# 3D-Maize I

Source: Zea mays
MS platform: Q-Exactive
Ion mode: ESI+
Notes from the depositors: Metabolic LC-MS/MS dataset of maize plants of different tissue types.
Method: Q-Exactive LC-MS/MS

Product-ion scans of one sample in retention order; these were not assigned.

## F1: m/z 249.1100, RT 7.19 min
{"Mz": [76.9988, 79.0554, 80.0228, 81.0710, 87.0454, 90.9780, 110.0726, 124.0886, 137.0836, 161.0825, 162.0878, 179.0940, 249.1122],
 "abundance": [130, 139, 119, 275, 838, 616, 190, 169, 536, 999, 224, 297, 858]}

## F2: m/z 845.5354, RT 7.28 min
{"Mz": [81.0710, 497.3087, 521.3087, 522.3218, 777.5475, 778.5518, 779.5653],
 "abundance": [45, 140, 239, 99, 999, 617, 127]}

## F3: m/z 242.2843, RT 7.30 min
{"Mz": [83.0871, 84.9816, 87.0455, 89.0497, 90.9781, 107.9686, 134.0726, 142.1611, 161.0845, 174.1040, 179.0947, 184.2078, 186.2244, 202.1090, 220.1228],
 "abundance": [448, 69, 79, 75, 181, 999, 75, 721, 426, 108, 94, 104, 454, 557, 396]}

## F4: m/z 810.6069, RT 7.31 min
{"Mz": [100.8958, 170.0687, 216.1477, 229.0038, 276.0693, 475.9194, 500.3283, 555.8284, 810.6060],
 "abundance": [14, 15, 17, 18, 15, 17, 24, 17, 999]}

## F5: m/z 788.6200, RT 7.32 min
{"Mz": [81.0710, 95.0871, 97.1025, 105.0710, 109.1022, 119.0749, 119.0867, 123.1187, 150.9421, 198.9774, 262.2573, 263.2603, 280.2646, 281.2706, 298.2778, 567.4701, 590.5574, 608.5604, 609.5632, 610.5773, 626.5809, 627.5759, 776.9531],
 "abundance": [57, 72, 50, 49, 51, 44, 83, 50, 49, 472, 559, 99, 495, 74, 116, 58, 117, 999, 597, 54, 208, 83, 59]}

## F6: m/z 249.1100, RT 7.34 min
{"Mz": [81.0710, 87.0453, 90.9778, 137.0830, 161.0846, 163.1003, 165.9346, 172.9534, 179.0942, 183.8479, 220.1209, 249.1125],
 "abundance": [253, 544, 203, 243, 684, 193, 170, 138, 266, 139, 134, 999]}

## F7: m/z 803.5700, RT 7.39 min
{"Mz": [79.0552, 81.0713, 83.0867, 85.0295, 86.0979, 91.0402, 93.0713, 95.0867, 97.0298, 101.0248, 103.9080, 107.0869, 121.1021, 123.1187, 146.9819, 158.9658, 226.9534, 243.0873, 425.1573, 519.2920, 520.3048, 525.3406, 526.3484, 599.5097, 621.4874, 622.4985, 745.4773, 803.5642],
 "abundance": [17, 68, 16, 30, 136, 21, 17, 30, 21, 16, 15, 16, 15, 15, 286, 16, 29, 15, 16, 217, 79, 133, 18, 22, 220, 26, 150, 999]}

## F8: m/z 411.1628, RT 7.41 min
{"Mz": [87.0453, 90.9778, 109.1025, 121.9123, 155.1446, 175.9554, 185.1550, 188.0940, 201.9877, 343.2228, 344.2281, 345.1707, 345.2074, 395.3914, 411.1624],
 "abundance": [35, 23, 25, 18, 22, 18, 18, 47, 18, 129, 52, 69, 22, 20, 999]}

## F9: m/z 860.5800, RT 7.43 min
{"Mz": [635.4653, 792.5956, 793.5988, 794.6029],
 "abundance": [41, 999, 595, 109]}

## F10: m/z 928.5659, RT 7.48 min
{"Mz": [792.5953, 793.5996, 794.6168],
 "abundance": [999, 584, 107]}

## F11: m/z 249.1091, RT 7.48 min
{"Mz": [79.0556, 81.0710, 83.8989, 84.9341, 87.0454, 110.0725, 124.0880, 137.0837, 161.0838, 169.1905, 179.0013, 179.0954, 249.1126],
 "abundance": [228, 309, 154, 160, 833, 249, 217, 364, 824, 197, 166, 760, 999]}

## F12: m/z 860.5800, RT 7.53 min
{"Mz": [635.4740, 792.5956, 793.5978, 794.6004],
 "abundance": [67, 999, 604, 119]}

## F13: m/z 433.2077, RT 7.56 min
{"Mz": [83.0505, 90.9777, 111.0455, 155.0703, 156.0734, 162.9977, 173.0810, 217.1107, 389.1801, 433.2071],
 "abundance": [75, 57, 117, 999, 119, 258, 201, 149, 120, 407]}

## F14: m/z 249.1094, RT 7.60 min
{"Mz": [81.0710, 87.0455, 90.9780, 110.0726, 124.0887, 137.0834, 161.0846, 179.0941, 181.1242, 245.8939, 249.1129],
 "abundance": [266, 812, 178, 289, 208, 261, 686, 281, 146, 160, 999]}

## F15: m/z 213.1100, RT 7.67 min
{"Mz": [84.9371, 88.0618, 88.0770, 91.0551, 93.0463, 108.0821, 113.1091, 115.0917, 122.0726, 122.9634, 129.0489, 132.0574, 141.9409, 145.0344, 145.0440, 146.0727, 172.0646, 172.0777, 173.0847, 174.0922, 190.0063, 192.0042, 192.0220, 195.1348, 213.1098],
 "abundance": [78, 78, 194, 136, 87, 389, 114, 93, 120, 97, 126, 504, 89, 114, 276, 125, 156, 565, 999, 579, 444, 190, 697, 157, 987]}

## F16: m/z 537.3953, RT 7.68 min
{"Mz": [369.2072, 537.3949],
 "abundance": [8, 999]}

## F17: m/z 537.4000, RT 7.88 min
{"Mz": [127.0598, 208.8855, 226.8964, 243.9888, 264.8737, 282.8881, 310.8523, 320.8324, 338.6573, 338.8420, 339.8443, 475.1147, 486.7782, 493.1273, 526.6953, 537.3935],
 "abundance": [29, 45, 48, 32, 261, 176, 125, 94, 36, 252, 44, 166, 63, 40, 43, 999]}

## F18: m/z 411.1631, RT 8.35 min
{"Mz": [165.9076, 172.9818, 220.0431, 301.1455, 392.7093, 411.1618],
 "abundance": [32, 35, 32, 54, 32, 999]}

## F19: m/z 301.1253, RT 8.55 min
{"Mz": [79.9469, 224.9014, 227.0024, 251.8885, 254.8519],
 "abundance": [176, 275, 229, 999, 300]}

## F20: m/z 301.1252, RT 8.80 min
{"Mz": [84.4638, 100.7058, 251.8870, 254.8543, 301.1253],
 "abundance": [43, 45, 154, 69, 999]}

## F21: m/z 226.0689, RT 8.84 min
{"Mz": [86.0613, 90.9771, 123.9463, 158.0811, 159.0858, 163.9426, 181.9538, 186.9582, 203.9412, 208.9461],
 "abundance": [45, 190, 41, 999, 70, 194, 132, 46, 116, 44]}
